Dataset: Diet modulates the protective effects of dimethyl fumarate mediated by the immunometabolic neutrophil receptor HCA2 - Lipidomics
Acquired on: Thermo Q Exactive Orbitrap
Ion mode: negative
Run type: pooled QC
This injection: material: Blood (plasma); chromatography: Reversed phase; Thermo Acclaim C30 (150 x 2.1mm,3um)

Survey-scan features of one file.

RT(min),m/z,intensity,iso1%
13.20,1714.2177,2.6e5,109
13.20,1782.2077,2.2e5,104
13.20,1851.1999,1.5e5,73
13.20,1548.8774,1.5e5,84
13.20,1618.2612,1.4e5,-
13.20,1685.2445,1.3e5,84
13.20,1918.1797,1.3e5,88
13.20,984.5704,9.5e4,-
13.20,1986.1740,9.2e4,115
13.20,2055.1593,7.1e4,-
13.25,798.6045,8.2e5,54
13.25,796.5504,5.8e5,52
13.25,866.6301,4.9e5,67
13.25,950.6138,4.0e5,55
13.25,844.5502,3.8e5,54
13.25,790.6015,2.6e5,51
13.25,1101.5980,2.6e5,53
13.25,864.5369,2.4e5,43
13.25,932.5258,2.1e5,-
13.25,1018.6026,2.0e5,55
13.25,912.5385,1.9e5,54
13.25,868.6151,1.8e5,-
13.25,980.5257,1.6e5,-
13.25,1064.5977,1.4e5,-
13.25,872.6415,1.4e5,-
13.25,1086.5901,1.3e5,55
13.25,848.5968,1.2e5,-
13.25,1753.2319,1.2e5,99
13.25,771.5772,1.2e5,-
13.25,1000.5117,1.1e5,-
13.25,1672.2447,9.6e4,97
13.25,940.6305,9.1e4,-
13.25,819.6191,8.8e4,-
13.25,1740.2316,8.7e4,-
13.25,1008.6195,7.3e4,-
13.25,1821.2202,7.3e4,-
13.25,934.6152,7.1e4,-
13.25,1222.5650,5.8e4,-
13.25,1877.2142,5.7e4,-
13.25,1257.5213,5.5e4,-
13.25,1002.6061,4.8e4,-
13.31,965.6226,6.2e5,50
13.31,1033.6100,3.8e5,58
13.31,1169.5863,1.7e5,58
13.31,1237.5731,9.9e4,-
13.31,1154.5776,7.9e4,58
13.31,875.6195,6.1e4,-
13.31,955.5929,4.9e4,-
13.36,812.5467,5.6e5,51
13.36,880.5341,2.8e5,49
13.36,891.6054,1.2e5,65
13.36,1084.4967,1.1e5,46
13.36,881.6806,8.8e4,-
13.36,1189.5362,6.8e4,-
13.36,865.5846,6.2e4,-
13.36,1220.4727,5.4e4,-
13.36,1323.5467,3.6e4,-
13.41,948.5221,2.0e5,60
13.41,1016.5094,1.4e5,58
13.41,824.6215,1.0e5,51
13.41,1020.6174,6.4e4,-
13.41,1152.4847,5.9e4,-
13.41,1088.6033,5.7e4,-
13.41,1034.5603,4.6e4,-
13.41,888.6126,4.3e4,-
13.41,1288.4569,3.6e4,-
13.46,1468.8949,7.3e5,83
13.46,838.6008,3.5e5,54
13.46,1456.8949,3.5e5,83
13.46,722.5170,2.0e5,-
13.46,1381.8629,1.8e5,82
13.46,940.6854,1.5e5,55
13.46,790.5771,1.2e5,45
13.46,1536.8814,1.2e5,-
13.46,898.5843,8.9e4,-
13.46,906.5886,7.8e4,53
13.46,934.6620,7.2e4,58
13.46,1524.8830,6.8e4,67
13.46,1512.4880,5.8e4,61
13.46,974.5784,4.3e4,-
13.46,1004.6244,3.8e4,-
13.50,842.6327,7.1e5,51
13.50,920.6496,4.5e5,50
13.50,869.6516,3.9e5,40
13.50,1494.9105,3.4e5,90
13.50,868.6481,3.1e5,-
13.50,1449.8511,1.1e5,73
13.50,896.6883,9.9e4,59
13.50,988.6358,9.7e4,79
13.50,1100.8405,6.0e4,-
13.50,1563.9005,5.6e4,-
13.50,910.6197,4.7e4,-
13.50,936.6374,4.6e4,80
13.53,529.4651,1.1e5,45
13.53,894.6659,1.0e5,60
13.53,612.5606,9.0e4,-
13.53,812.5858,8.7e4,-
13.53,566.5544,5.6e4,-
13.57,786.5702,2.7e5,52
13.57,916.6502,1.0e5,58
13.57,966.6984,3.8e4,65
13.61,764.5638,2.3e5,46
13.61,854.5573,4.5e4,-
13.63,1062.5904,6.2e5,65
13.63,1130.5776,4.8e5,55
13.63,1198.5652,3.5e5,58
13.63,1266.5517,2.4e5,60
13.63,1334.5393,1.8e5,66
13.63,1034.7413,1.5e5,66
13.63,930.5890,1.3e5,58
13.63,1402.5270,1.2e5,59
13.63,1052.5586,9.6e4,-
13.63,1120.5439,9.3e4,-
13.63,1470.5156,8.1e4,65
13.63,1188.5322,8.0e4,-
13.63,1144.5947,7.2e4,57
13.63,1212.5837,7.0e4,54
13.63,1076.6067,6.9e4,63
13.63,1256.5173,6.8e4,-
13.63,988.7352,6.7e4,54
13.63,1079.5804,6.4e4,-
13.63,1538.5025,5.3e4,75
13.63,1147.5680,5.2e4,-
13.63,1348.5585,5.1e4,65
13.63,1392.4945,4.6e4,82
13.63,1102.7275,4.4e4,77
13.63,1416.5478,4.3e4,56
13.63,1460.4837,4.0e4,77
13.63,1606.4916,3.9e4,85
13.67,862.6009,6.1e5,55
13.67,609.5605,4.5e5,41
13.67,563.5546,2.4e5,41
13.67,626.5511,1.0e5,-
13.67,599.5317,9.6e4,40
13.67,998.5782,7.2e4,69
13.67,800.6114,6.9e4,-
13.67,1280.5684,6.2e4,73
13.67,1324.5066,6.2e4,75
13.67,1066.5655,5.8e4,63
13.67,1215.5539,4.5e4,77
13.67,1011.5930,4.4e4,68
13.67,1134.5539,4.2e4,-
13.70,794.5750,1.6e5,52
13.70,805.6477,7.6e4,-
13.70,896.6413,6.5e4,-
13.70,854.6328,4.6e4,-
13.70,888.6277,3.8e4,-
13.70,858.7147,3.6e4,-
13.73,870.6252,1.9e5,57
13.73,943.6769,1.3e5,65
13.73,815.6680,6.9e4,-
13.73,1026.6063,5.2e4,57
13.73,938.6130,4.2e4,-
13.73,1079.6506,3.8e4,-
13.77,875.6902,6.2e5,54
13.77,890.6327,4.4e5,63
13.77,904.5729,2.3e5,54
13.77,972.5610,1.4e5,50
13.77,636.5967,1.3e5,47
13.77,1355.8468,9.3e4,63
13.77,1040.5497,8.7e4,60
13.77,958.6197,8.4e4,53
13.77,1011.6662,6.9e4,67
13.77,1108.5355,6.1e4,-
13.77,688.5915,5.7e4,-
13.77,1176.5225,4.2e4,-
13.77,850.5644,4.0e4,-
13.82,783.6416,6.6e5,49
13.82,780.6395,6.2e5,51
13.82,979.6397,6.1e5,51
13.82,1047.6279,4.2e5,53
13.82,1115.6150,3.2e5,54
13.82,754.5792,3.1e5,44
13.82,1183.6028,1.9e5,66
13.82,816.6171,1.9e5,50
13.82,1537.3838,1.9e5,-
13.82,1251.5894,1.5e5,62
13.82,894.6288,1.4e5,-
13.82,1605.3693,1.3e5,-
13.82,1646.9790,1.2e5,98
13.82,1319.5787,9.0e4,59
13.82,1468.7027,8.9e4,85
13.82,1510.9023,8.6e4,99
13.82,2283.5099,8.3e4,-
13.82,1387.8741,8.0e4,78
13.82,682.6021,7.9e4,-
13.82,1387.5660,7.1e4,56
13.82,822.5691,6.2e4,-
13.82,1594.8399,5.3e4,-
13.82,1526.8505,4.4e4,-
13.88,956.6706,4.9e5,55
13.88,610.5809,4.8e5,42
13.88,878.6535,4.8e5,50
13.88,1672.8582,4.1e5,92
13.88,857.6797,3.9e5,44
13.88,656.5870,3.0e5,50
13.88,1008.7237,2.5e5,66
13.88,905.6733,2.1e5,61
13.88,1469.3966,1.9e5,78
13.88,1503.3888,1.6e5,106
13.88,1740.8464,1.5e5,115
13.88,962.7195,1.3e5,58
13.88,925.6678,1.1e5,67
13.88,926.9185,1.1e5,79
13.88,1024.6595,1.0e5,63
13.88,892.9233,9.9e4,59
13.88,1570.8778,9.1e4,157
13.88,646.5580,9.0e4,-
13.88,993.6553,8.8e4,62
13.88,1550.8965,8.8e4,92
13.88,960.9127,8.7e4,77
13.88,970.6181,8.1e4,-
13.88,1808.8354,7.7e4,105
13.88,1076.7123,7.6e4,69
13.88,994.9058,7.0e4,83
13.88,1061.6423,6.9e4,57
13.88,1618.8862,6.9e4,87
13.88,1129.6299,6.9e4,-
13.88,673.5767,6.8e4,-
13.88,1639.8697,6.7e4,-
13.88,1673.3626,6.4e4,-
13.88,762.5687,5.9e4,-
13.88,1092.6463,5.5e4,-
13.88,1265.6034,5.2e4,-
13.88,1686.8749,5.0e4,83
13.88,367.2255,4.4e4,-
13.88,1028.9022,4.3e4,123
13.88,1596.8400,3.6e4,-
13.92,1452.9011,1.5e5,90
13.92,1219.8109,8.7e4,58
13.92,1173.8069,4.2e4,-
13.92,724.5330,4.0e4,-
13.96,624.5604,4.4e4,-
13.99,828.5974,4.4e5,60
13.99,846.5682,3.4e5,51
13.99,788.5854,2.9e5,47
13.99,849.6751,2.7e5,54
13.99,914.5564,2.0e5,53
13.99,820.6125,2.0e5,54
13.99,982.5446,1.6e5,53
13.99,1050.5317,1.1e5,59
13.99,896.5847,1.1e5,56
13.99,1118.5185,8.0e4,57
13.99,790.5443,7.1e4,54
13.99,1186.5066,6.8e4,55
13.99,964.5735,5.7e4,63
13.99,856.5726,5.1e4,-
13.99,1032.5605,4.7e4,52
14.04,1500.9215,3.0e5,84
14.04,873.6778,1.4e5,62
14.04,918.6644,1.4e5,63
14.04,864.6166,1.2e5,54
14.04,740.5643,5.5e4,-
14.04,917.6616,5.4e4,-
14.04,1072.6125,4.5e4,-
14.04,1568.9092,4.1e4,87
14.04,1254.4911,3.6e4,62
14.04,986.6561,3.5e4,71
14.07,862.6682,7.0e5,50
14.07,868.6485,4.4e5,-
14.07,752.5644,3.9e5,46
14.07,766.5798,2.7e5,41
14.07,930.6562,2.2e5,52
14.07,852.6369,2.2e5,55
14.07,1265.8162,1.3e5,83
14.07,820.5533,7.4e4,49
14.07,802.4900,5.3e4,-
14.07,834.5685,5.2e4,53
14.07,888.5401,5.0e4,-
14.07,802.6439,3.9e4,-
14.07,956.5302,3.7e4,-
14.07,808.6270,3.7e4,-
14.11,757.6259,2.2e5,43
14.11,1157.5908,9.5e4,57
14.11,936.6361,7.6e4,52
14.11,998.6451,7.1e4,61
14.13,1021.6150,1.7e5,48
14.13,1089.6028,1.4e5,48
14.13,662.6128,9.1e4,51
14.13,1225.5773,7.2e4,51
14.13,708.6189,7.2e4,48
14.13,1293.5676,5.9e4,64
14.13,1178.7835,5.8e4,72
14.17,914.6157,3.7e5,53
14.17,812.5857,3.0e5,52
14.17,953.6273,2.1e5,51
14.17,786.6059,2.0e5,39
14.17,1118.5786,1.6e5,59
14.17,734.5009,1.3e5,37
14.17,1254.5534,1.0e5,-
14.17,1156.5947,5.9e4,-
14.17,1414.4656,4.9e4,59
14.17,880.5735,4.7e4,55
14.17,928.5277,4.5e4,-
14.17,1361.5554,4.2e4,53
14.17,937.6746,4.1e4,-
14.17,996.5150,3.9e4,-
14.17,1482.4496,3.5e4,-
14.21,870.5680,6.8e5,55
14.21,938.5560,3.8e5,57
14.21,1006.5435,3.1e5,56
14.21,982.6035,2.6e5,52
14.21,1074.5309,2.5e5,56
14.21,1050.5911,2.1e5,50
14.21,1142.5182,1.6e5,61
14.21,952.6319,1.6e5,-
14.21,869.6817,1.5e5,52
14.21,1186.5660,1.3e5,51
14.21,1210.5059,1.3e5,55
14.21,1193.7949,1.1e5,73
14.21,1278.4907,8.9e4,62
14.21,1322.5435,6.8e4,-
14.21,1088.6073,6.8e4,-
14.21,1346.4785,6.7e4,66
14.21,1147.7877,6.5e4,67
14.21,860.5403,5.4e4,53
14.21,1390.5293,4.9e4,-
14.21,1224.5847,4.1e4,-
14.21,1064.5013,4.0e4,61
14.25,906.5889,2.7e5,46
14.25,908.6458,2.4e5,59
14.25,974.5766,1.5e5,51
14.25,1042.5650,1.2e5,54
14.25,978.6480,9.9e4,-
14.25,1020.6201,9.8e4,-
14.25,1178.5408,8.8e4,39
14.25,976.6365,5.2e4,66
14.28,892.6485,6.6e5,61
14.28,910.6590,5.0e5,-
14.28,794.6560,4.3e5,54
14.28,830.6339,1.6e5,52
14.28,960.6365,1.3e5,65
14.28,1110.5523,9.2e4,53
14.28,1028.6246,8.6e4,66
14.28,1046.6365,6.7e4,-
14.28,1096.6132,5.9e4,66
14.28,1246.5282,5.5e4,-
14.28,966.7002,4.7e4,-
14.28,1114.6258,4.5e4,-
14.28,1164.6010,4.5e4,70
14.28,748.5344,4.3e4,-
14.28,1232.5865,4.1e4,50
14.28,1458.5174,4.1e4,68
14.28,1494.9111,4.1e4,107
14.28,1314.5183,3.8e4,-
14.28,922.6581,3.7e4,-
14.28,1300.5741,3.7e4,-
14.31,940.6756,3.2e5,59
14.31,889.6783,1.7e5,53
14.31,1179.8161,1.3e5,57
14.31,1008.6639,9.9e4,64
14.31,854.6767,6.1e4,-
14.31,1293.8079,5.5e4,68
14.31,876.6302,3.8e4,-
14.35,1225.8208,1.9e5,64
14.35,864.6606,1.5e5,59
14.35,716.5277,7.4e4,34
14.35,537.9029,3.8e4,-
14.40,866.6320,5.5e5,56
14.40,588.9002,5.0e5,10
14.40,848.5829,4.9e5,52
14.40,520.9122,3.7e5,-
14.40,656.8882,3.0e5,10
14.40,916.5714,2.7e5,55
14.40,984.5587,2.4e5,54
14.40,724.8761,2.2e5,-
14.40,602.9159,2.0e5,-
14.40,1052.5463,1.7e5,63
14.40,1120.5328,1.4e5,53
14.40,670.9041,1.4e5,-
14.40,534.9280,1.4e5,-
14.40,452.9245,1.4e5,-
14.40,792.8638,1.3e5,-
14.40,742.5793,1.3e5,42
14.40,738.8918,1.2e5,-
14.40,1188.5211,1.2e5,55
14.40,311.2027,1.0e5,-
14.40,1256.5054,9.1e4,-
14.40,646.8596,8.7e4,-
14.40,578.8715,8.5e4,-
14.40,378.1546,8.4e4,-
14.40,934.6201,7.9e4,57
14.40,339.2009,7.7e4,-
14.40,384.9364,7.6e4,-
14.40,714.8475,7.6e4,-
14.40,860.8516,7.4e4,-
14.40,782.8355,7.2e4,-
14.40,510.8833,6.3e4,-
14.40,466.9401,5.3e4,-
14.40,582.8828,4.6e4,-
14.40,429.1522,4.6e4,-
14.40,874.8670,4.2e4,-
14.40,630.8886,4.2e4,-
14.40,928.8394,4.2e4,-
14.40,497.1407,3.9e4,-
14.40,344.9993,3.9e4,-
14.40,514.8954,3.8e4,-
14.40,650.8714,3.8e4,-
14.40,632.9271,3.7e4,-
14.40,960.4462,3.7e4,51
